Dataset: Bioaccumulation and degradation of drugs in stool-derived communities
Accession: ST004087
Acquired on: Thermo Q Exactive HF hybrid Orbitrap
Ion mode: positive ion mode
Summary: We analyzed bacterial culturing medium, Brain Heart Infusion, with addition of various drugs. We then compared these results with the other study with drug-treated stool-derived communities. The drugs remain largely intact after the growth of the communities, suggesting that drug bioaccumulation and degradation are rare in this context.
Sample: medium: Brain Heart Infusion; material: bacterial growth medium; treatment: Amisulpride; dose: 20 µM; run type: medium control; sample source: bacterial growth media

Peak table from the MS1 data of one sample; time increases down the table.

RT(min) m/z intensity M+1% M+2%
0.42 164.1072 1.2e6 - -
0.42 91.0547 8.4e5 - -
0.42 262.0745 8.1e5 - -
0.42 135.0806 7.9e5 - -
0.42 130.1228 7.3e5 - -
0.42 186.1490 6.0e5 - -
0.42 227.1755 3.7e6 - -
0.42 138.0915 3.0e6 - -
0.42 111.0205 3.0e6 - -
0.42 231.0934 2.8e6 17 -
0.42 151.0755 1.7e6 - -
0.42 170.1176 1.6e6 - -
0.42 241.1698 1.5e6 - -
0.42 184.1333 1.5e6 - -
0.42 218.1177 1.4e6 - -
0.42 102.0917 1.4e6 - -
0.42 194.1177 1.2e6 - -
0.42 267.1706 1.1e6 - -
0.42 251.1854 1.1e6 - -
0.42 253.1548 1.0e6 - -
0.42 242.2844 1.0e6 - -
0.42 305.2184 1.0e6 - -
0.42 242.1388 9.8e5 - -
0.42 135.1017 9.6e5 - -
0.42 133.0650 9.0e5 - -
0.42 241.0971 8.8e5 - -
0.42 172.1334 8.0e5 - -
0.42 198.1126 7.9e5 - -
0.42 243.1494 7.3e5 - -
0.42 242.0483 7.2e5 - -
0.42 236.1283 7.2e5 - -
0.42 221.1287 6.9e5 - -
0.42 116.1073 6.8e5 - -
0.42 184.0971 6.7e5 - -
0.42 174.0914 6.6e5 - -
0.42 148.0758 6.6e5 - -
0.42 356.1974 6.5e5 - -
0.42 135.0839 6.3e5 - -
0.42 97.0651 6.1e5 - -
0.42 148.0605 6.0e5 - -
